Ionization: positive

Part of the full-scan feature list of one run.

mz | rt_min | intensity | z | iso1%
236.953 | 4.96 | 4.2e1 | - | -
114.961 | 4.96 | 3.4e1 | - | -
917.215 | 4.99 | 4.1e1 | - | -
469.135 | 5.00 | 7.8e1 | - | -
623.124 | 5.00 | 4.3e1 | - | -
469.126 | 5.01 | 1.1e2 | - | -
341.135 | 5.01 | 7.0e1 | - | -
101.507 | 5.02 | 6.2e1 | - | -
140.953 | 5.03 | 9.4e1 | - | -
563.076 | 5.03 | 7.5e1 | - | -
116.963 | 5.03 | 3.8e1 | - | -
325.103 | 5.03 | 3.6e1 | - | -
140.997 | 5.04 | 6.5e1 | - | -
191.033 | 5.04 | 3.8e1 | - | -
130.967 | 5.04 | 3.6e1 | - | -
537.121 | 5.06 | 4.9e1 | - | -
335.058 | 5.06 | 4.5e1 | - | -
809.298 | 5.06 | 3.4e1 | - | -
615.126 | 5.07 | 1.2e2 | 1 | 30
408.993 | 5.07 | 8.7e1 | - | -
541.196 | 5.07 | 4.9e1 | - | -
207.142 | 5.07 | 8.7e1 | - | -
559.201 | 5.07 | 5.8e1 | - | -
141.960 | 5.08 | 1.0e2 | - | -
350.116 | 5.10 | 9.9e1 | - | -
178.991 | 5.10 | 5.2e1 | - | -
142.994 | 5.10 | 3.7e1 | - | -
393.067 | 5.12 | 5.7e1 | - | -
140.993 | 5.12 | 1.1e2 | - | -
139.988 | 5.12 | 7.3e1 | - | -
128.953 | 5.15 | 5.4e1 | - | -
651.269 | 5.16 | 4.9e1 | 1 | 38
250.985 | 5.18 | 6.5e1 | - | -
292.012 | 5.18 | 6.4e1 | - | -
539.237 | 5.18 | 5.3e1 | - | -
142.990 | 5.18 | 4.3e1 | - | -
105.035 | 5.18 | 4.2e1 | - | -
119.960 | 5.18 | 3.9e1 | - | -
472.162 | 5.19 | 3.8e1 | - | -
186.970 | 5.20 | 1.1e2 | - | -
307.977 | 5.20 | 4.4e1 | - | -
147.935 | 5.21 | 7.6e1 | - | -
305.989 | 5.21 | 6.4e1 | - | -
536.031 | 5.22 | 6.0e1 | - | -
100.962 | 5.22 | 3.5e1 | - | -
222.098 | 5.23 | 1.3e2 | - | -
440.072 | 5.23 | 1.1e2 | - | -
524.021 | 5.23 | 5.5e1 | - | -
437.064 | 5.23 | 5.3e1 | - | -
384.151 | 5.23 | 5.3e1 | - | -
747.328 | 5.23 | 1.2e2 | - | -
204.088 | 5.23 | 6.8e1 | - | -
182.966 | 5.23 | 5.6e1 | - | -
536.021 | 5.24 | 7.3e1 | - | -
188.109 | 5.24 | 4.3e1 | - | -
220.083 | 5.24 | 4.1e1 | - | -
537.112 | 5.25 | 1.3e2 | - | -
487.130 | 5.25 | 1.0e2 | 1 | 47
339.070 | 5.25 | 8.2e1 | - | -
539.109 | 5.25 | 5.3e1 | - | -
501.142 | 5.25 | 4.3e1 | - | -
593.086 | 5.25 | 3.5e1 | - | -
335.061 | 5.26 | 8.0e1 | - | -
783.310 | 5.27 | 1.2e2 | - | -
799.308 | 5.27 | 1.2e2 | 1 | 42
481.194 | 5.27 | 6.3e1 | - | -
191.142 | 5.28 | 5.8e1 | - | -
126.967 | 5.28 | 3.4e1 | - | -
388.160 | 5.29 | 5.6e1 | - | -
839.339 | 5.29 | 1.1e2 | 1 | 40
823.340 | 5.29 | 4.9e1 | - | -
162.992 | 5.29 | 4.1e1 | - | -
130.969 | 5.31 | 4.2e1 | - | -
186.958 | 5.34 | 6.5e1 | - | -
186.985 | 5.34 | 5.6e1 | - | -
133.976 | 5.35 | 5.1e1 | - | -
502.165 | 5.35 | 4.4e1 | - | -
465.100 | 5.37 | 9.1e1 | - | -
592.182 | 5.37 | 6.2e1 | 1 | 44
159.066 | 5.38 | 3.6e1 | - | -
100.960 | 5.41 | 3.6e1 | - | -
186.979 | 5.42 | 7.5e1 | - | -
662.281 | 5.42 | 3.7e1 | 1 | 62
207.139 | 5.46 | 7.7e1 | - | -
142.989 | 5.46 | 4.9e1 | - | -
225.147 | 5.47 | 4.3e1 | - | -
149.023 | 5.48 | 4.1e1 | - | -
207.064 | 5.48 | 3.7e1 | - | -
871.328 | 5.49 | 6.5e1 | - | -
133.976 | 5.49 | 4.8e1 | - | -
186.971 | 5.50 | 1.1e2 | - | -
130.064 | 5.51 | 4.2e1 | - | -
457.211 | 5.53 | 7.1e1 | - | -
139.989 | 5.56 | 7.9e1 | - | -
140.996 | 5.56 | 9.6e1 | - | -
178.991 | 5.56 | 6.0e1 | - | -
297.085 | 5.57 | 3.5e1 | - | -
141.959 | 5.61 | 9.1e1 | - | -
128.953 | 5.61 | 4.4e1 | - | -
601.265 | 5.62 | 4.6e1 | - | -
229.141 | 5.64 | 5.6e1 | - | -
186.972 | 5.65 | 8.8e1 | - | -
133.974 | 5.65 | 3.8e1 | - | -
182.964 | 5.66 | 6.3e1 | - | -
553.126 | 5.66 | 4.2e1 | - | -
177.057 | 5.66 | 4.1e1 | - | -
551.129 | 5.67 | 7.4e1 | - | -
777.338 | 5.67 | 4.5e1 | - | -
649.289 | 5.67 | 6.7e1 | 1 | 40
697.278 | 5.67 | 5.7e1 | - | -
621.288 | 5.67 | 4.7e1 | - | -
142.994 | 5.67 | 3.7e1 | - | -
526.216 | 5.68 | 3.9e1 | - | -
119.960 | 5.69 | 3.7e1 | - | -
457.205 | 5.70 | 5.7e1 | - | -
209.150 | 5.70 | 3.4e1 | - | -
297.083 | 5.71 | 4.7e1 | - | -
177.053 | 5.71 | 4.1e1 | - | -
809.329 | 5.72 | 1.4e2 | 1 | 48
186.981 | 5.73 | 7.3e1 | - | -
133.977 | 5.74 | 4.9e1 | - | -
149.934 | 5.76 | 7.2e1 | - | -
191.144 | 5.78 | 8.5e1 | - | -
439.197 | 5.78 | 6.8e1 | - | -
171.150 | 5.79 | 5.7e1 | - | -
457.207 | 5.79 | 5.5e1 | - | -
142.992 | 5.80 | 4.0e1 | - | -
140.993 | 5.81 | 9.0e1 | - | -
145.956 | 5.82 | 1.0e2 | - | -
241.200 | 5.83 | 8.6e1 | 2 | 27
128.954 | 5.83 | 4.8e1 | - | -
140.953 | 5.84 | 1.1e2 | - | -
100.958 | 5.84 | 3.9e1 | - | -
513.057 | 5.89 | 9.4e1 | 1 | 27
140.997 | 5.90 | 7.2e1 | - | -
408.991 | 5.90 | 4.0e1 | - | -
341.084 | 5.90 | 3.5e1 | - | -
547.143 | 5.91 | 8.7e1 | 1 | 35
737.086 | 5.91 | 8.4e1 | - | -
335.059 | 5.91 | 4.0e1 | - | -
739.094 | 5.91 | 3.6e1 | - | -
667.267 | 5.92 | 7.3e1 | - | -
591.285 | 5.92 | 4.8e1 | - | -
186.981 | 5.93 | 7.6e1 | - | -
512.210 | 5.93 | 3.7e1 | - | -
1237.037 | 5.93 | 3.6e1 | - | -
573.269 | 5.94 | 5.8e1 | - | -
147.935 | 5.94 | 8.4e1 | - | -
170.103 | 5.95 | 4.3e1 | - | -
138.129 | 5.96 | 1.3e2 | - | -
294.032 | 5.96 | 1.0e2 | - | -
532.045 | 5.96 | 9.3e1 | - | -
414.165 | 5.96 | 7.4e1 | - | -
573.048 | 5.96 | 6.3e1 | - | -
373.989 | 5.96 | 5.1e1 | - | -
363.996 | 5.96 | 4.3e1 | - | -
689.194 | 5.96 | 3.7e1 | - | -
202.125 | 5.97 | 1.3e2 | - | -
252.109 | 5.97 | 9.7e1 | - | -
550.040 | 5.97 | 9.6e1 | - | -
371.990 | 5.97 | 7.6e1 | - | -
414.159 | 5.97 | 7.6e1 | - | -
489.142 | 5.97 | 7.2e1 | - | -
552.038 | 5.97 | 6.5e1 | - | -
586.086 | 5.97 | 6.0e1 | - | -
506.066 | 5.97 | 4.4e1 | - | -
343.119 | 5.97 | 3.7e1 | - | -
488.136 | 5.98 | 1.2e2 | - | -
545.059 | 5.98 | 1.1e2 | 1 | 22
458.110 | 5.98 | 5.5e1 | - | -
234.100 | 5.98 | 5.2e1 | - | -
231.978 | 5.98 | 4.5e1 | - | -
504.055 | 5.98 | 3.4e1 | - | -
177.055 | 5.99 | 4.7e1 | - | -
231.974 | 5.99 | 3.5e1 | - | -
407.087 | 6.00 | 5.2e1 | - | -
142.992 | 6.00 | 4.0e1 | - | -
114.960 | 6.04 | 5.4e1 | - | -
130.969 | 6.05 | 3.5e1 | - | -
141.959 | 6.07 | 7.0e1 | - | -
133.978 | 6.08 | 3.6e1 | - | -
128.953 | 6.11 | 4.4e1 | - | -
149.933 | 6.11 | 8.1e1 | - | -
665.283 | 6.12 | 4.3e1 | - | -
178.992 | 6.14 | 5.2e1 | - | -
575.176 | 6.14 | 4.4e1 | - | -
140.995 | 6.16 | 9.2e1 | - | -
599.129 | 6.17 | 8.6e1 | - | -
191.143 | 6.17 | 3.5e1 | - | -
186.973 | 6.24 | 8.9e1 | - | -
100.958 | 6.26 | 3.4e1 | - | -
141.957 | 6.31 | 5.5e1 | - | -
737.173 | 6.31 | 5.1e1 | - | -
191.145 | 6.32 | 1.4e2 | - | -
179.107 | 6.32 | 9.8e1 | - | -
161.097 | 6.32 | 9.2e1 | 1 | 19
231.975 | 6.32 | 9.0e1 | - | -
140.996 | 6.32 | 7.8e1 | - | -
189.092 | 6.32 | 6.8e1 | - | -
410.988 | 6.32 | 5.7e1 | - | -
